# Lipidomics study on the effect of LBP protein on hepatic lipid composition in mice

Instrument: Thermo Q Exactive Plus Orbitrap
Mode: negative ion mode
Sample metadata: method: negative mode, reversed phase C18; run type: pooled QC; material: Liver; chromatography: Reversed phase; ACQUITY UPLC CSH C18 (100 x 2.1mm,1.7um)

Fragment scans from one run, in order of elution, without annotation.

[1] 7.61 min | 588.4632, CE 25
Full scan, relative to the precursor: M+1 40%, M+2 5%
strong (>30%): 588.4633
weak (<5%): 147.1115

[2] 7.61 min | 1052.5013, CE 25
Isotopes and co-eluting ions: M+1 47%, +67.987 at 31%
strong (>30%): 112.9838
medium (5-30%): 180.9715 248.9587

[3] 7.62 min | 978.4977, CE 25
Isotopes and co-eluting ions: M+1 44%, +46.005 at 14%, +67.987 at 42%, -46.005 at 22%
strong (>30%): 146.9592 174.9541
medium (5-30%): 655.4150
weak (<5%): 217.0237

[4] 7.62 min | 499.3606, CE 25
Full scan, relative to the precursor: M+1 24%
strong (>30%): 125.0952 187.0950 243.1214 255.2314 261.1323 499.3615
medium (5-30%): 197.2189 281.7207 377.3488 395.4496

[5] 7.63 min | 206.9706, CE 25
strong (>30%): 162.9810 206.9708
medium (5-30%): 118.9914

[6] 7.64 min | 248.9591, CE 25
strong (>30%): 112.9838
medium (5-30%): 180.9103

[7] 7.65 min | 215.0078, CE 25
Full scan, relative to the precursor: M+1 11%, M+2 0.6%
strong (>30%): 215.0078
weak (<5%): 215.0466 215.0571

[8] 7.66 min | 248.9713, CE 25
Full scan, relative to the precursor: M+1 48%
strong (>30%): 112.9838 248.9713
medium (5-30%): 180.9105

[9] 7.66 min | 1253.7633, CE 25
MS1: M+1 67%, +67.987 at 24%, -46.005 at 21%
strong (>30%): 655.4212
medium (5-30%): 76.0430 144.0756 150.0444 454.3557 505.2333 621.7733 757.0019 934.3110

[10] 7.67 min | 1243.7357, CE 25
strong (>30%): 221.1530 231.9297 655.4230 709.4294 763.4398
medium (5-30%): 107.0064 195.1420 519.4282 528.4008

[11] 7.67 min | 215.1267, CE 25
strong (>30%): 215.0078
weak (<5%): 214.9586 215.0468 215.0565 215.1264

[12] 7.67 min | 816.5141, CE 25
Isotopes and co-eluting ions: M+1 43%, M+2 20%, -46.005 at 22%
strong (>30%): 112.9837 255.2303 279.2296 327.2304 391.2222 816.5187
medium (5-30%): 110.9392 267.2976 283.2392

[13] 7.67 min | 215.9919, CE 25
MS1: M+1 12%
strong (>30%): 215.9917
weak (<5%): 144.0072

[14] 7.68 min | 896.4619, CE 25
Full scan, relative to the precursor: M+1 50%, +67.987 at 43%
strong (>30%): 391.2225 828.4743
medium (5-30%): 152.9939 255.2314 303.2300 327.2314 518.2461 590.2459 741.4493 760.4858 896.4608
weak (<5%): 262.0071 463.2244

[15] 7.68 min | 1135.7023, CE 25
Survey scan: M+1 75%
strong (>30%): 875.5284 1135.7040
medium (5-30%): 205.1578 257.1531 397.1853 615.3488 657.3588 917.5450
weak (<5%): 277.1806 439.2035 567.3339 739.4464 850.1357 867.0087

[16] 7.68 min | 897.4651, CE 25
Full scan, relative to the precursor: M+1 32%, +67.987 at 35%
strong (>30%): 255.2310 829.4779
medium (5-30%): 152.9942 256.2356 262.0081 303.2304 391.2220 392.2265 518.2452 519.2488 742.4470 761.4937 828.4732 897.4757

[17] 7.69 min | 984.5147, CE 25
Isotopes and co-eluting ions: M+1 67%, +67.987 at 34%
strong (>30%): 112.9837
medium (5-30%): 180.9711 301.5457
weak (<5%): 426.5526

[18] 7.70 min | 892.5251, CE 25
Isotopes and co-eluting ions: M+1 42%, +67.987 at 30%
strong (>30%): 112.9837
medium (5-30%): 829.4721

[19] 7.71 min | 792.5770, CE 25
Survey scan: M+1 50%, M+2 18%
strong (>30%): 792.5768
weak (<5%): 88.0639 114.1430 156.0642 163.1074 377.7124

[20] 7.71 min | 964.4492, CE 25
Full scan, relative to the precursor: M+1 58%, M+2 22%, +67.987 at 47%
strong (>30%): 828.4739 896.4649
medium (5-30%): 112.9837 152.9937 158.9763 255.2314 391.2249 518.2487 741.4442 809.3433
weak (<5%): 315.7154 504.5995 527.6319 527.7285

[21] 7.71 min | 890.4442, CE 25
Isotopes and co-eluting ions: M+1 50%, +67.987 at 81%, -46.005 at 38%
strong (>30%): 295.9826 890.4443
medium (5-30%): 112.9839 236.9472 242.1814 254.9562 311.7391 580.2114 803.4211 816.5490

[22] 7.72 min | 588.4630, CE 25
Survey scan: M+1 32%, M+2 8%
strong (>30%): 588.4626
weak (<5%): 147.1112

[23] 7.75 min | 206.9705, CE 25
strong (>30%): 162.9808 206.9707
medium (5-30%): 118.9910

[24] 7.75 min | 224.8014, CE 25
strong (>30%): 224.8013
medium (5-30%): 126.9035
weak (<5%): 102.9580 162.1432 181.1581 207.1012

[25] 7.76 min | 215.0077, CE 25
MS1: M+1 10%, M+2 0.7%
strong (>30%): 215.0078
weak (<5%): 214.9590 215.1269

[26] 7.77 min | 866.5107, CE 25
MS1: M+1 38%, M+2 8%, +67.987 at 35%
strong (>30%): 112.9838
medium (5-30%): 279.2309
weak (<5%): 828.4734

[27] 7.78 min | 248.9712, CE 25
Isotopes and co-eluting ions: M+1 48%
strong (>30%): 112.9838 248.9713
medium (5-30%): 180.9100

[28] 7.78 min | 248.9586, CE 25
strong (>30%): 112.9838
medium (5-30%): 180.9107
weak (<5%): 154.9718

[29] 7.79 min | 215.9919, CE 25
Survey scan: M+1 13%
strong (>30%): 215.9913
weak (<5%): 144.0072

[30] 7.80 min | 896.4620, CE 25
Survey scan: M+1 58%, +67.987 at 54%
strong (>30%): 828.4743
medium (5-30%): 152.9940 215.9883 255.2307 303.2292 391.2240 462.0491 518.2454 741.4464 760.4858 850.4530 896.4537
